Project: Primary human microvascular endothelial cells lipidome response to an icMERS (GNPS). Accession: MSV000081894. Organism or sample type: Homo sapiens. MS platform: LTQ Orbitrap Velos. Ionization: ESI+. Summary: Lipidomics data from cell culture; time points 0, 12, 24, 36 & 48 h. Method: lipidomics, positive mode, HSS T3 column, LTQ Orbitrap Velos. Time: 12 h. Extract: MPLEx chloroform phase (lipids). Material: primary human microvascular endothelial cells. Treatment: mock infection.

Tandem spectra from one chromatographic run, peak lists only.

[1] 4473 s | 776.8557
776.8564 71
758.8455 13
730.8110 2
356.3877 16
338.3781 3
328.3556 3
301.3295 4
300.3251 100
296.3301 27
282.3145 13
272.2939 48
268.2991 14
254.2835 4
244.2630 3
216.2316 5
184.0732 4
111.1163 3
97.1005 5

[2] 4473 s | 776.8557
759.8195 100
758.8102 24
730.8196 3
301.3456 2
300.3109 14
272.2788 6

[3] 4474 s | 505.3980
489.0735 86
404.0277 81
320.2457 79
239.1906 93
148.0519 99
114.0318 82
109.1011 100
92.9112 67

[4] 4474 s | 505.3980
497.7599 18
496.9863 9
488.4415 20
487.5536 100
486.4809 7
469.8043 17
459.4250 6
435.7275 6
429.4014 15
407.3984 6
404.3583 5
392.1890 5
379.2438 13
342.3266 7
334.8114 6
308.3162 15
295.3255 21
282.8563 14
268.1420 13
221.2063 14
211.2042 6
169.1995 5
153.0990 9
151.1748 13
137.1454 24
125.0781 13
123.1406 9
111.0982 8

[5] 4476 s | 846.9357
846.9355 100
830.9343 1
829.9293 3
828.9269 5
594.6546 1
592.6661 1
591.6633 5
590.6594 11
576.6440 1
562.6284 1
535.5999 2
534.5971 6
296.3310 1

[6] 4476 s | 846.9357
830.0631 13
829.0554 100
594.7369 3
590.9276 51
590.2963 7
576.8090 2
562.8954 4
534.9727 25
534.1959 2

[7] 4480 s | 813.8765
797.0739 6
795.9652 100
787.1052 7
758.0031 13
743.8139 10
729.8807 14
715.8829 11
701.8247 7
687.8502 11
673.8502 10
659.8568 8
645.7437 8
631.8445 10
617.7701 8
603.7899 9
589.7266 9
575.6854 8
561.6931 10
558.7533 5
547.6420 7
533.6329 6
505.5988 8
491.5651 7
477.6687 7
463.5261 6
449.5387 6
365.4116 5
184.1346 5

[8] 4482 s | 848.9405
830.1462 100
591.9018 27
591.0207 18
535.8256 15
534.7849 8

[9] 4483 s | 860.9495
843.9706 100
843.0961 35
841.8264 3
576.7388 2
370.4493 4
300.2438 2
267.2791 2
225.2627 2
209.1048 2
197.2476 3
183.1618 2

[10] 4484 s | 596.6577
358.4234 72
357.4344 100
356.4305 35

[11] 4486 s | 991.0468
974.0181 32
973.1989 64
955.2871 9
938.1511 26
928.1044 8
926.0703 26
920.1703 15
903.0518 8
731.8668 12
721.0782 11
719.7634 14
718.7098 8
717.6874 69
703.7994 23
693.8060 9
691.7421 64
690.7661 15
689.6567 100
663.7567 11
661.7473 11
649.4840 9
635.6984 9
607.5620 16
605.4741 14
592.8853 13
591.6227 14
579.6719 61
551.4990 8

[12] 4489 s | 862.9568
845.9654 100
845.1096 32
843.9915 11
591.7127 2
589.7487 2
563.6277 3
372.4517 4
371.3876 2

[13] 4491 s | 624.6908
580.6641 2
578.6538 4
536.6017 16
535.6010 5
494.5555 7
493.5504 5
452.5066 3
409.4567 2
340.3841 37
339.3806 69
338.3769 33
330.3604 4
329.3605 9
328.3557 3
302.3319 39
301.3286 100
300.3253 53
297.3338 3
283.3173 2

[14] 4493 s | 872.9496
855.9953 100
854.9796 82
845.1113 5
841.0827 3
838.9923 4
838.0186 30
836.9568 7
831.0389 6
828.8872 3
822.9547 3
816.9744 7
814.9702 6
812.8495 3
788.9714 9
774.8614 23
746.9438 3
732.9586 5
704.8519 3
690.8483 3
687.6201 6
606.7591 4
599.6401 4
575.6500 7
563.7245 2
560.6633 4
548.6227 3
494.5295 3
452.5071 3

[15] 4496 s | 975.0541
958.0468 100
957.0868 94
940.1473 74
939.0685 14
933.1867 5
929.1318 4
927.1529 5
922.1025 28
919.9752 14
918.9957 21
917.0985 6
901.7571 4
900.0889 6
899.2036 9
896.0853 6
817.1013 4
736.7355 6
703.7261 8
687.7018 4
676.8385 4
675.5172 14
666.9684 6
651.6794 4
647.6776 4
606.2567 5
562.8939 4
428.3892 4
217.0728 10

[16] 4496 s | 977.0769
921.8091 100
821.0018 46
700.7418 50
612.2469 38
488.9031 39
320.0205 34
293.9020 44
218.1195 51
119.0448 40
109.1012 48
93.8983 34

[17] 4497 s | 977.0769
960.1006 7
959.0848 100
942.1238 7
941.0681 10
928.1243 4
924.0347 3
921.9603 13
921.0790 3
717.7183 2
705.6981 11
703.7993 4
691.7902 6
689.7943 4
677.7594 5
675.4750 3
563.5837 3

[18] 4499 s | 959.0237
942.1376 29
941.3213 12
924.1319 100
923.5119 6
906.0884 14
885.1202 2

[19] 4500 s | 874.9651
858.0139 100
857.2092 40
856.1618 9
840.0968 8
777.0654 3
689.7372 6
603.7094 6
601.6628 7
590.8098 3
579.7003 4
578.6709 4
577.6450 5
576.8550 3
575.5904 9
522.7734 2
370.3695 3
300.3238 2
211.2132 2
183.2067 2

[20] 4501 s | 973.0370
956.0905 64
955.1329 100
941.0220 4
939.0602 7
938.0363 67
937.0059 15
927.1443 6
920.2333 10
917.1299 9
901.0860 4
899.1594 8
868.5305 4
819.0182 6
759.6886 4
744.8575 4
704.8708 9
692.8567 4
686.8258 6
664.6852 25
650.8350 12
648.7889 5
646.8345 5
632.9341 4
615.8605 5
381.4476 6
367.3322 8
356.3989 4
323.3123 6

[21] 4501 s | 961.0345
961.0327 100
899.9675 14
886.9871 13
859.0406 6
691.5226 8
687.6356 13
673.5013 8
661.6058 10
656.5385 7
633.5838 8
605.5485 11
561.2809 6
539.6007 9
439.2279 7
423.9423 6
356.3889 11
255.0149 8
203.8108 6
203.1419 12
175.1118 6
151.1476 6
123.1166 18
113.0118 6
111.1169 7
109.1005 16
97.1004 14
96.1090 6
95.0847 11

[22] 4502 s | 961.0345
944.0018 75
942.5592 4
926.1172 100
925.1899 5
908.1033 14
887.1537 2
687.7793 5
661.7229 3
605.6664 3

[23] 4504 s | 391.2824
373.4094 4
279.1131 98
261.0712 16
167.0844 20
148.9912 100
113.0842 30

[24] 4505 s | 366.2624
349.4325 47
348.3876 28
340.1078 31
338.9060 21
331.3764 9
311.0775 20
309.0143 100
291.3185 2
284.2742 2
280.2846 5
278.2058 2
274.2407 4
270.0785 3
262.3253 5
255.0512 2
192.1848 5
147.1431 4
141.0978 5
137.1284 3
97.1075 5

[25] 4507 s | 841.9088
824.7452 8
823.9954 100
786.0293 7
771.8995 10
758.0107 15
743.9979 6
729.9985 7
715.9766 11
701.8430 7
687.8276 12
673.9028 8
659.9288 7
655.8534 5
645.7256 8
631.7780 9
617.6954 8
603.7930 10
589.6561 11
575.7547 9
561.6895 7
547.7166 6
519.7040 8
517.7549 5
477.5815 7
463.4854 6
379.4300 5
337.4124 4
336.3635 5

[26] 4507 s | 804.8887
804.8880 100
787.8810 2
786.8774 4
356.3881 2
328.3569 2
301.3288 6
300.3255 44
297.3341 1
296.3308 10
282.3152 4
272.2946 3
244.2628 1
184.0732 1

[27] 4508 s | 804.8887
787.9523 44
786.9285 62
608.6238 5
356.4065 6
328.3346 8
301.3166 11
300.3262 100
296.3131 14
282.2924 10

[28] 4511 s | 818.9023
801.9564 100
801.1619 19
772.9759 2
633.6700 2
580.7565 4
356.4066 6

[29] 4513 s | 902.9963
885.9276 100
885.0142 30
883.9490 6
867.9332 4
650.7859 4
631.6517 2
629.5527 2
603.5802 24
575.6426 3
547.5758 3
370.3851 2
300.3464 3
225.2188 2

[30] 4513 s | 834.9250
799.8101 5
798.5188 6
649.1471 6
576.6466 11
558.1027 5
491.1221 5
441.3946 5
430.8340 5
427.8615 5
426.1295 6
409.7596 4
356.3874 22
338.3784 9
329.8329 6
288.2512 5
248.1786 5
247.2403 6
236.8474 6
185.0763 14
184.0728 100
167.1210 5
159.1224 5

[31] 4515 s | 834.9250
817.9558 100
817.0237 40
803.0245 6
801.2026 5
789.1292 5
775.1010 5
746.9656 4
744.9917 10
680.8074 68
662.9478 7
651.8842 5
646.9974 5
638.8695 20
604.9818 5
576.6798 9
575.7201 8
563.6270 14
561.5244 4
549.6167 10
535.6238 10
534.8249 8
508.5922 4
474.4562 7
357.4036 7
356.3007 16
338.3654 5
281.3430 6
184.1336 14

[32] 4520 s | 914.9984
898.0122 100
897.0042 79
883.0658 8
880.9424 4
880.0217 44
878.9696 7
873.0008 8
858.9415 8
856.9744 11
854.9710 3
840.7963 3
830.9658 10
817.0379 13
788.9432 5
774.9862 6
746.9276 4
732.9008 3
704.8771 4
690.8518 3
662.7767 3
648.6952 4
646.5557 5
620.7733 3
606.7266 3
578.5803 8
536.6578 3
340.2549 3
193.2263 3

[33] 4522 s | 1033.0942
1016.0499 52
1015.2427 100
999.9378 36
998.2222 39
997.3220 11
983.9956 31
982.2498 14
980.4133 17
976.8421 10
974.1028 9
970.2324 14
968.2300 51
966.3054 15
962.3066 13
950.1265 21
949.2778 13
948.1556 11
945.2754 20
942.2360 12
926.1304 27
908.0577 11
761.8138 20
758.8425 11
733.8041 29
731.9020 36
703.6164 12
676.8079 11
649.6831 12

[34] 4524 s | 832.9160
832.9238 28
814.9027 5
590.6285 4
308.8343 3
304.0344 3
272.2884 3
203.9840 3
185.0750 4
184.0727 100
136.8647 3
125.9762 3

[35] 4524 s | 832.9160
816.0051 100
814.9744 36
787.0623 6
590.6383 2
581.0472 2
355.1653 2
184.0857 11

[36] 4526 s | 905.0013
904.9905 26
887.8934 100
886.7135 16
605.5684 16
604.6594 2
603.6370 4
577.6309 4
356.3917 5

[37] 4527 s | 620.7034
620.7057 100
468.5132 1
384.4197 2

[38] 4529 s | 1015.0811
998.1682 86
997.0964 100
981.1110 4
980.2300 59
979.1396 7
962.2468 7
961.0048 4
957.1891 6
955.3674 5
940.9267 4
939.1009 5
927.0604 4
898.9664 4
813.3334 4
746.8486 6
718.8107 9
715.7932 17
702.7830 3
687.8354 22
659.7870 15
646.8061 5
643.7601 4
631.3683 4
603.5479 4
591.7374 6
406.4551 4
325.2969 4
311.3057 4

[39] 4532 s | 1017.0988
1000.2885 100
999.2347 63
982.1863 57
981.1717 4
969.3205 3
964.2864 31
962.1683 4
961.2284 9
954.2659 6
941.1612 6
929.9457 5
913.3820 2
901.2345 3
891.0998 3
887.1142 2
797.5019 3
796.0835 2
760.8909 2
721.8325 4
717.7521 12
715.8647 3
689.7322 5
660.9928 3
631.7436 3
607.8301 3
606.8397 2

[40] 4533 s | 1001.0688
927.0385 100
874.6260 32
859.9089 31
764.2460 29
731.5261 34
657.0833 33
656.5038 33
653.7474 33
538.5811 44
405.9070 42
344.0244 31
252.9744 31
243.1748 51
115.0399 27

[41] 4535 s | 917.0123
899.9841 100
899.0647 43
885.0246 2
881.9563 8
880.9571 2
864.0519 3
856.6744 2
818.9926 3
342.3822 4

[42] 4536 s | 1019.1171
1003.8906 58
1001.1147 100
963.8611 69
717.6900 83
648.8474 75
509.7552 65
465.8990 49
463.1554 55
411.7597 56
354.6997 59
328.9894 61
317.2952 56
310.9514 46
183.9466 57
160.9467 50
153.1517 48
152.1416 67
149.0978 53
147.9241 47
125.0943 54
124.9636 59
94.0597 53

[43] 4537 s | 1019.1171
1002.0934 12
1001.1744 100
984.2091 9
983.2739 9
966.2078 4
964.1497 11
747.7600 7
745.8531 6
719.8066 16
717.7427 16
691.7394 4
689.6813 3
663.8463 2
633.6869 4
605.7668 8
605.1303 2
577.6735 3

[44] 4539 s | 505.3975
456.4180 70
433.6871 60
382.1317 63
205.9480 63
169.1893 69
109.1007 100

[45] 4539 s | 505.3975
496.9820 42
488.5524 26
487.5788 100
474.2761 5
471.6839 8
469.5043 17
463.6811 7
447.3351 10
445.4711 14
443.4755 14
399.4312 6
393.2507 9
392.1949 5
379.7192 8
376.0933 5
365.3795 4
340.2021 6
337.3597 11
323.3528 7
319.2860 7
283.2155 5
281.2593 8
274.3298 10
253.1836 5
239.2361 5
193.2393 12
123.1655 19
109.0941 11

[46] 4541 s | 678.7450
661.7334 8
660.9353 7
634.8799 2
590.7586 5
548.7167 7
524.6574 2
520.6441 2
464.6568 2
356.3991 18
340.3997 9
338.4185 11
310.3684 15
300.3465 100
272.3033 99

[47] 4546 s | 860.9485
844.0277 100
843.3097 18
842.5146 5
815.2146 2
356.3579 5
300.2968 3
184.0204 3

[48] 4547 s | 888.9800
872.5884 3
871.9430 100
871.0068 32
854.9742 5
854.1050 4
853.0673 2
830.9536 2
650.9939 4
617.9327 2
589.6520 6
576.6509 5
566.6204 2
338.3920 2
300.3714 4

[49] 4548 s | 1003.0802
986.3317 100
985.4183 23
984.2372 2
968.3145 61
967.6700 13
950.2109 7
947.9626 4
947.1638 3
929.3453 3

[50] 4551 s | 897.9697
881.0865 7
880.0886 100
842.1125 12
840.0450 7
828.0714 12
813.9612 14
800.0189 11
786.0822 8
771.9359 10
758.0009 10
743.8912 10
729.8990 10
715.9127 10
701.8711 10
687.8381 11
673.7753 9
659.8911 10
645.8262 9
631.8715 10
617.7394 7
603.7739 8
589.7971 6
575.7556 8
561.7517 6
547.6649 7
533.5529 7
519.6191 7
505.6857 6

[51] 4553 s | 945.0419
928.0959 100
927.2275 35
926.1775 9
910.1675 4
370.3979 4
225.2516 2
211.2702 3
